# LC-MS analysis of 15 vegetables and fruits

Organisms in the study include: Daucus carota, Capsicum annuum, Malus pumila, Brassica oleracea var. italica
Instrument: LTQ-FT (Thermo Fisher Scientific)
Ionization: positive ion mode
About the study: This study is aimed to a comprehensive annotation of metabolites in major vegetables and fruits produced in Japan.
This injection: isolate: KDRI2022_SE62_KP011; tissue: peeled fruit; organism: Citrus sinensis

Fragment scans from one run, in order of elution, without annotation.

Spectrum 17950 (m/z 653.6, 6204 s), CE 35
384.3:100%; 383.2:56%; 637.7:55%; 385.4:46%; 401.5:34%; 201.1:30%; 373.4:25%; 637.0:24%; 402.4:23%; 202.0:23%; 215.0:19%; 406.9:18%; 328.3:18%; 333.1:16%; 334.3:15%; 216.1:15%; 370.3:15%; 355.7:14%; 263.3:13%; 229.1:13%; 249.0:13%; 317.0:12%; 203.0:12%; 573.6:12%; 319.4:12%; 342.2:11%; 390.5:11%; 265.3:11%; 356.4:11%; 375.3:11%; 351.2:10%; 409.3:10%; 325.3:10%; 357.3:10%; 299.4:9%; 371.4:9%

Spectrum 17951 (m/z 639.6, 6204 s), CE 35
389.3:100%; 406.8:45%; 621.5:41%; 387.1:39%; 371.4:30%; 369.3:28%; 620.8:27%; 513.3:20%; 590.6:17%; 375.2:17%; 579.3:14%; 283.3:14%; 581.4:12%; 509.7:12%; 589.9:12%; 479.5:11%; 351.3:10%; 218.9:10%; 563.0:9%; 529.4:9%; 576.5:9%; 293.5:9%; 595.6:9%; 607.6:8%; 377.5:8%; 203.2:8%; 525.5:8%; 323.3:8%; 549.0:7%; 341.3:7%; 524.2:7%; 365.3:7%; 475.9:7%; 416.3:7%; 565.6:7%; 411.3:6%

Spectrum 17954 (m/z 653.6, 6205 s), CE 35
383.2:100%; 384.3:27%; 401.4:26%; 389.4:23%; 215.2:22%; 201.1:20%; 355.3:18%; 635.6:17%; 219.0:16%; 636.5:10%; 369.4:9%; 406.9:9%; 205.0:9%; 229.1:8%; 233.0:8%; 327.3:7%; 350.8:7%; 341.3:7%; 371.4:7%; 243.2:7%; 333.2:7%; 373.2:7%; 186.9:7%; 370.6:6%; 356.4:6%; 390.5:6%; 313.2:6%; 271.2:5%; 587.0:5%; 372.4:5%; 402.4:5%; 591.1:5%; 291.3:5%; 579.6:5%; 400.7:4%; 257.2:4%

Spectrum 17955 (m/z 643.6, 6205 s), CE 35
626.5:100%; 336.3:77%; 627.5:30%; 335.5:28%; 327.2:27%; 550.9:25%; 643.6:24%; 411.4:18%; 577.3:18%; 581.3:17%; 523.1:16%; 430.6:14%; 582.7:13%; 514.4:12%; 507.4:12%; 309.4:12%; 584.3:11%; 595.2:11%; 472.2:10%; 429.2:10%; 543.5:10%; 586.7:10%; 559.6:10%; 345.6:10%; 342.5:10%; 529.6:10%; 308.2:10%; 561.5:9%; 210.9:9%; 537.3:9%; 458.5:9%; 401.6:9%; 574.1:8%; 313.4:8%; 613.1:8%; 282.5:8%

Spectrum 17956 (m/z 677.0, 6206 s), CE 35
658.5:100%; 659.6:56%; 619.6:44%; 617.5:31%; 616.5:29%; 627.0:27%; 416.7:20%; 595.3:18%; 577.2:18%; 357.3:18%; 645.5:16%; 630.7:15%; 484.5:14%; 291.2:14%; 548.7:13%; 428.3:13%; 209.1:12%; 545.4:12%; 612.8:12%; 572.3:12%; 593.4:12%; 641.0:11%; 339.2:11%; 226.9:10%; 602.5:10%; 237.2:10%; 306.8:10%; 248.2:10%; 347.4:10%; 559.8:9%; 328.9:9%; 355.2:9%; 225.1:9%; 621.4:9%; 283.5:9%; 321.0:9%

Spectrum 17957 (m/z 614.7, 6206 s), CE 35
597.5:100%; 565.3:78%; 596.5:66%; 568.9:48%; 547.1:45%; 533.4:35%; 307.4:30%; 551.1:28%; 515.6:22%; 556.3:20%; 529.4:20%; 549.5:20%; 415.2:20%; 523.4:19%; 447.4:18%; 319.2:18%; 530.2:18%; 553.2:16%; 583.4:16%; 537.3:15%; 453.6:15%; 586.6:15%; 489.3:14%; 540.1:14%; 309.4:13%; 505.6:13%; 267.3:13%; 361.5:13%; 442.4:13%; 375.2:13%; 526.3:12%; 333.2:12%; 349.4:12%; 551.8:12%; 252.9:11%; 467.8:11%

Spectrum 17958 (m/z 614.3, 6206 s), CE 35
596.5:100%; 595.7:98%; 550.3:47%; 564.2:38%; 282.3:31%; 295.3:28%; 568.2:27%; 582.7:26%; 567.5:25%; 265.3:24%; 449.0:22%; 412.4:22%; 554.0:20%; 372.3:20%; 510.3:18%; 507.0:17%; 306.5:16%; 465.8:16%; 307.4:16%; 406.2:15%; 310.3:14%; 411.7:14%; 216.9:14%; 225.7:14%; 309.3:14%; 331.3:14%; 349.5:14%; 323.2:13%; 333.4:13%; 532.2:13%; 597.5:12%; 207.4:12%; 381.3:12%; 407.3:12%; 245.2:11%; 335.6:11%

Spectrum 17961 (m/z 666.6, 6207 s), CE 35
617.3:100%; 648.1:95%; 634.4:55%; 635.3:38%; 599.2:31%; 622.6:30%; 649.6:26%; 577.6:24%; 603.4:22%; 519.8:21%; 610.4:21%; 490.4:20%; 498.3:19%; 620.4:19%; 630.4:18%; 321.1:18%; 209.0:17%; 606.3:16%; 549.4:16%; 364.9:15%; 359.4:15%; 585.0:14%; 350.2:14%; 327.2:13%; 593.1:13%; 583.3:13%; 371.1:12%; 396.1:12%; 585.8:11%; 575.5:11%; 301.3:11%; 609.4:11%; 554.1:11%; 478.5:11%; 269.2:11%; 284.9:11%

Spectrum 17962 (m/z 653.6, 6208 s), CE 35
383.4:100%; 634.8:32%; 635.6:31%; 401.2:28%; 201.0:27%; 389.4:23%; 355.2:20%; 215.1:16%; 369.3:15%; 229.1:15%; 373.3:13%; 341.2:11%; 317.3:10%; 350.9:10%; 187.0:9%; 327.3:9%; 406.9:9%; 205.0:7%; 332.8:7%; 579.3:7%; 491.4:6%; 370.5:6%; 438.8:6%; 621.6:6%; 271.1:6%; 534.2:6%; 243.1:6%; 578.7:6%; 287.2:6%; 375.3:6%; 347.1:5%; 219.3:5%; 589.5:5%; 371.4:5%; 617.5:5%; 257.1:5%

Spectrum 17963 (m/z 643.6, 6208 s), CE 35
626.5:100%; 335.5:88%; 327.3:78%; 336.5:66%; 595.0:51%; 337.6:41%; 469.8:34%; 609.3:34%; 610.7:32%; 586.6:29%; 389.4:29%; 580.9:24%; 599.7:23%; 613.2:23%; 627.4:23%; 577.4:22%; 474.1:22%; 528.7:22%; 585.7:22%; 643.9:19%; 308.7:19%; 598.8:18%; 436.9:17%; 529.9:17%; 477.4:17%; 409.4:17%; 347.5:16%; 227.1:16%; 561.5:16%; 405.4:16%; 625.9:16%; 560.7:15%; 264.7:15%; 601.5:14%; 457.5:14%; 556.2:14%

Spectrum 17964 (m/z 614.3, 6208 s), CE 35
596.4:100%; 568.6:59%; 564.4:54%; 595.6:53%; 307.4:44%; 522.2:40%; 567.5:36%; 547.3:35%; 415.2:33%; 429.3:31%; 425.4:27%; 439.5:25%; 283.3:25%; 565.2:24%; 540.3:23%; 532.4:23%; 582.6:22%; 372.1:21%; 308.5:19%; 306.6:18%; 482.5:18%; 555.5:18%; 498.2:18%; 440.6:16%; 309.4:16%; 597.4:16%; 614.0:15%; 550.3:15%; 451.6:15%; 370.2:14%; 178.1:14%; 282.2:14%; 470.3:14%; 483.4:13%; 407.7:12%; 528.5:12%

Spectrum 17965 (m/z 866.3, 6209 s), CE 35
847.6:100%; 355.2:76%; 503.8:69%; 430.1:67%; 429.2:67%; 675.6:65%; 267.5:60%; 463.5:60%; 444.9:59%; 865.9:51%; 330.1:48%; 807.7:48%; 695.4:48%; 848.8:47%; 356.3:45%; 574.4:43%; 661.5:41%; 791.8:39%; 281.1:38%; 357.1:36%; 741.7:35%; 640.6:35%; 342.2:34%; 294.9:33%; 646.4:33%; 659.0:32%; 761.4:30%; 327.2:30%; 446.1:29%; 742.6:29%; 781.0:29%; 744.2:29%; 770.2:28%; 322.0:27%; 779.3:27%; 637.2:27%

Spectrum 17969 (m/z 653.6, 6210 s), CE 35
383.2:100%; 635.5:61%; 401.1:33%; 333.1:26%; 634.7:26%; 200.9:22%; 355.4:21%; 341.3:19%; 369.3:19%; 589.4:18%; 215.1:17%; 595.8:17%; 218.8:16%; 271.3:16%; 351.1:15%; 621.5:15%; 229.0:14%; 186.9:12%; 406.7:12%; 585.4:11%; 571.4:11%; 389.2:11%; 604.5:10%; 371.4:9%; 203.0:9%; 243.2:9%; 285.1:9%; 323.3:8%; 205.0:8%; 327.4:7%; 603.4:7%; 579.4:7%; 191.0:7%; 593.5:7%; 403.4:7%; 345.2:7%

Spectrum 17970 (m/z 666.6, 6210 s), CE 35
649.6:100%; 648.7:33%; 495.5:31%; 607.5:28%; 625.6:27%; 617.9:27%; 311.3:25%; 535.4:24%; 618.6:24%; 451.2:24%; 593.3:23%; 635.3:22%; 579.4:20%; 363.3:19%; 586.5:19%; 604.4:19%; 437.3:17%; 431.5:17%; 633.6:16%; 265.2:16%; 505.5:15%; 547.3:15%; 461.3:15%; 650.5:14%; 507.5:14%; 603.5:14%; 328.6:14%; 479.2:13%; 351.2:13%; 467.4:13%; 407.1:13%; 395.3:12%; 583.2:12%; 491.4:12%; 453.5:12%; 477.5:12%

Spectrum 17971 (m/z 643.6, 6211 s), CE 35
335.3:100%; 625.4:25%; 336.4:25%; 585.5:24%; 643.6:14%; 612.3:10%; 321.4:10%; 597.4:9%; 548.5:9%; 308.3:8%; 577.5:8%; 311.2:8%; 605.0:8%; 626.3:8%; 445.0:8%; 555.5:8%; 427.4:7%; 567.7:7%; 557.6:7%; 491.3:7%; 611.4:7%; 475.8:6%; 553.4:6%; 506.3:6%; 395.0:6%; 429.5:6%; 580.1:6%; 562.2:6%; 516.4:6%; 594.0:6%; 576.3:5%; 397.1:5%; 499.6:5%; 454.4:5%; 208.9:5%; 399.3:5%

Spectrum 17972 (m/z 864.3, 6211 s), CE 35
803.6:100%; 429.3:76%; 846.0:74%; 355.1:67%; 281.1:59%; 731.7:53%; 436.1:43%; 827.7:41%; 527.0:40%; 749.5:38%; 451.1:38%; 536.3:38%; 403.1:38%; 733.6:37%; 716.8:36%; 735.2:35%; 789.4:35%; 829.6:34%; 557.4:33%; 503.4:33%; 545.5:33%; 622.8:32%; 413.5:32%; 690.7:31%; 467.4:31%; 617.3:31%; 604.2:30%; 404.2:30%; 325.2:29%; 507.9:28%; 605.2:28%; 323.4:27%; 805.7:27%; 847.0:27%; 722.4:27%; 437.4:26%

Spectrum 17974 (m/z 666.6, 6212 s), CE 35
599.5:100%; 634.6:88%; 647.8:80%; 603.2:65%; 617.5:62%; 635.5:60%; 621.3:52%; 610.5:50%; 648.7:50%; 606.6:39%; 592.5:37%; 616.8:36%; 571.4:35%; 309.3:35%; 554.4:33%; 550.3:33%; 630.1:32%; 578.4:32%; 324.5:31%; 585.4:31%; 622.6:29%; 406.6:28%; 536.4:27%; 589.5:27%; 579.6:27%; 525.6:25%; 567.2:25%; 609.6:22%; 601.0:22%; 548.3:21%; 237.2:21%; 453.3:21%; 362.2:20%; 269.1:19%; 557.6:18%; 463.2:17%

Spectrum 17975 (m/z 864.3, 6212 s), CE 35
829.5:100%; 355.0:82%; 281.1:79%; 267.1:76%; 803.6:75%; 845.7:71%; 587.3:65%; 789.7:64%; 463.3:63%; 325.0:63%; 635.4:59%; 519.2:53%; 642.9:52%; 689.6:46%; 675.7:43%; 493.5:41%; 801.8:39%; 805.8:38%; 727.6:37%; 661.3:36%; 749.4:34%; 402.1:34%; 605.5:34%; 425.5:33%; 827.6:33%; 552.2:32%; 731.8:32%; 775.3:32%; 623.6:31%; 333.3:31%; 697.3:30%; 337.1:30%; 721.5:30%; 801.0:29%; 577.4:29%; 820.9:29%

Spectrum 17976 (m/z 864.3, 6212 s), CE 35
355.1:100%; 847.5:49%; 281.1:46%; 429.1:41%; 846.6:39%; 356.1:36%; 815.8:33%; 831.8:33%; 371.0:31%; 341.1:27%; 251.1:25%; 734.7:23%; 791.1:21%; 797.7:21%; 502.8:19%; 267.1:18%; 444.6:16%; 783.6:16%; 815.2:15%; 806.8:14%; 329.3:14%; 377.3:13%; 807.9:13%; 371.9:13%; 577.0:12%; 769.5:12%; 693.4:12%; 802.6:11%; 728.4:11%; 743.2:11%; 819.6:10%; 401.6:10%; 636.2:10%; 325.2:10%; 494.1:9%; 517.6:9%

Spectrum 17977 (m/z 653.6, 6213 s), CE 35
383.3:100%; 635.6:57%; 201.0:43%; 634.7:36%; 401.2:33%; 355.3:31%; 603.6:25%; 371.2:21%; 215.1:20%; 593.5:19%; 219.0:19%; 607.5:17%; 313.2:17%; 333.3:16%; 604.6:15%; 341.1:15%; 337.1:14%; 621.3:14%; 205.0:14%; 389.2:14%; 299.2:14%; 373.2:14%; 229.0:13%; 419.0:13%; 369.3:13%; 407.0:12%; 586.3:12%; 579.4:12%; 636.5:11%; 387.1:11%; 565.3:11%; 189.0:11%; 589.4:10%; 595.4:10%; 353.3:10%; 319.2:10%

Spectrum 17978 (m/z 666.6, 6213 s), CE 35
649.3:100%; 618.4:45%; 635.5:44%; 621.4:41%; 593.5:41%; 477.5:35%; 607.5:33%; 553.5:31%; 551.3:30%; 604.7:30%; 617.4:29%; 389.3:26%; 579.5:23%; 609.3:23%; 337.5:21%; 561.6:19%; 311.5:19%; 493.5:19%; 535.5:18%; 623.0:18%; 392.5:17%; 577.4:17%; 519.4:17%; 610.5:17%; 554.4:16%; 492.2:15%; 362.2:15%; 619.4:15%; 549.1:13%; 636.3:13%; 269.0:13%; 481.3:13%; 313.2:12%; 387.2:12%; 564.7:12%; 329.1:12%

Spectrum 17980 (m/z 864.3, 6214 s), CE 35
355.1:100%; 733.4:52%; 675.5:50%; 846.9:40%; 771.5:36%; 371.1:36%; 677.5:29%; 655.3:27%; 845.9:26%; 641.4:25%; 481.3:24%; 445.0:23%; 494.5:23%; 715.6:22%; 687.5:21%; 491.8:20%; 803.9:19%; 393.2:19%; 369.4:19%; 574.4:18%; 429.2:18%; 576.8:17%; 345.0:17%; 405.3:17%; 678.7:16%; 551.6:16%; 789.5:16%; 305.9:16%; 728.8:16%; 832.4:15%; 503.3:15%; 562.4:15%; 743.6:14%; 295.3:14%; 590.6:14%; 685.4:13%

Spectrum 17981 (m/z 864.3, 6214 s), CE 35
355.0:100%; 371.1:29%; 355.9:26%; 266.9:26%; 815.7:22%; 503.1:22%; 678.7:22%; 790.5:21%; 804.6:21%; 832.8:18%; 444.8:18%; 489.3:17%; 801.2:16%; 673.4:16%; 248.9:16%; 281.2:16%; 797.7:15%; 428.9:15%; 617.7:15%; 783.7:14%; 477.0:13%; 846.8:11%; 430.0:10%; 445.6:9%; 819.4:9%; 372.0:9%; 341.2:9%; 805.7:9%; 814.3:9%; 325.0:9%; 818.6:8%; 564.6:8%; 568.2:8%; 774.6:8%; 285.0:7%; 703.0:7%

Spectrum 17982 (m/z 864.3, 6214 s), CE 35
355.1:100%; 805.7:45%; 356.0:45%; 847.6:43%; 341.1:34%; 281.0:33%; 445.1:28%; 777.5:27%; 791.3:25%; 429.1:24%; 372.0:21%; 372.9:21%; 430.2:20%; 735.6:20%; 807.8:19%; 756.5:17%; 745.4:17%; 267.1:17%; 325.1:16%; 644.1:15%; 363.3:15%; 354.5:15%; 834.3:14%; 301.1:14%; 446.1:14%; 784.3:14%; 816.2:14%; 806.9:13%; 268.0:13%; 569.4:12%; 446.9:11%; 848.9:10%; 370.7:10%; 664.7:10%; 819.3:10%; 792.7:9%

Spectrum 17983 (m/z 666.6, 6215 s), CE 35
649.5:100%; 635.4:80%; 600.4:75%; 607.2:73%; 636.6:73%; 551.5:72%; 618.5:66%; 593.5:55%; 477.4:49%; 461.3:49%; 479.5:48%; 475.1:47%; 407.2:44%; 363.3:44%; 451.3:44%; 419.6:42%; 579.5:42%; 535.5:41%; 617.9:39%; 609.6:38%; 604.6:38%; 625.7:37%; 433.5:36%; 648.8:36%; 465.2:35%; 493.3:34%; 463.7:33%; 369.2:33%; 622.4:33%; 547.5:33%; 633.4:32%; 239.3:30%; 495.4:30%; 371.2:27%; 390.6:27%; 537.3:27%

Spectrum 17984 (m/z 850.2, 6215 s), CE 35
603.6:100%; 789.5:95%; 831.7:92%; 661.8:73%; 771.1:57%; 813.7:52%; 832.6:48%; 489.5:48%; 702.5:43%; 743.9:42%; 615.6:41%; 405.3:37%; 735.6:33%; 533.7:33%; 571.5:31%; 750.6:31%; 587.5:30%; 703.5:30%; 477.5:30%; 787.7:29%; 803.5:28%; 459.3:28%; 266.0:27%; 719.3:27%; 755.7:26%; 782.7:26%; 636.7:26%; 671.4:25%; 312.9:25%; 461.5:24%; 730.2:24%; 833.4:24%; 673.5:23%; 675.6:23%; 605.8:23%; 633.7:23%

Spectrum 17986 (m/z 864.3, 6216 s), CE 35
355.2:100%; 370.8:45%; 281.1:43%; 341.2:36%; 444.9:36%; 502.9:22%; 846.9:22%; 814.9:21%; 847.8:17%; 797.5:17%; 649.5:16%; 429.1:16%; 325.0:16%; 801.5:16%; 721.0:15%; 282.0:14%; 267.0:13%; 645.8:13%; 298.9:12%; 328.3:12%; 445.7:11%; 683.3:11%; 250.7:10%; 349.7:10%; 356.1:10%; 476.0:10%; 732.5:10%; 803.8:9%; 487.3:9%; 560.5:9%; 733.4:9%; 815.6:9%; 818.3:9%; 805.7:9%; 689.5:9%; 606.1:8%

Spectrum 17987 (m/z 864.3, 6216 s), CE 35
356.2:100%; 355.1:100%; 341.1:50%; 281.2:45%; 848.4:43%; 281.9:40%; 445.9:37%; 373.0:35%; 445.2:32%; 805.9:31%; 804.9:31%; 502.9:31%; 801.4:29%; 326.1:28%; 342.1:25%; 847.5:25%; 521.3:23%; 504.0:21%; 251.4:21%; 735.1:20%; 807.4:20%; 551.5:19%; 429.3:19%; 372.0:19%; 775.7:18%; 746.3:18%; 819.4:17%; 325.2:17%; 533.3:17%; 619.8:16%; 593.7:16%; 618.7:16%; 573.5:16%; 738.6:15%; 360.1:14%; 563.4:14%

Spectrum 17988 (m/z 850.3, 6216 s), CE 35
832.6:100%; 561.7:99%; 831.5:88%; 613.8:57%; 761.3:55%; 789.6:50%; 731.5:48%; 603.4:43%; 818.3:41%; 791.6:39%; 732.6:39%; 359.2:36%; 503.3:35%; 763.8:35%; 547.6:34%; 661.3:33%; 815.8:32%; 309.2:32%; 645.5:32%; 368.3:31%; 311.1:29%; 516.7:27%; 659.4:27%; 813.6:27%; 660.1:26%; 709.9:25%; 523.7:24%; 759.6:24%; 303.4:24%; 507.5:24%; 631.4:23%; 347.3:22%; 577.4:22%; 721.7:21%; 771.7:21%; 775.5:21%

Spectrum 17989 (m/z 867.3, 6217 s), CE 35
357.2:100%; 446.9:82%; 355.2:73%; 372.1:57%; 430.9:56%; 718.5:47%; 356.0:47%; 281.2:45%; 461.4:45%; 848.8:42%; 664.2:37%; 621.3:37%; 816.2:36%; 445.1:36%; 338.2:34%; 267.1:34%; 633.5:34%; 688.6:33%; 545.8:32%; 563.4:32%; 785.6:31%; 371.0:30%; 806.4:30%; 817.3:30%; 781.5:29%; 792.6:29%; 519.7:27%; 527.2:26%; 661.6:26%; 601.0:25%; 735.6:24%; 733.8:24%; 685.3:23%; 810.7:23%; 821.5:23%; 349.4:22%
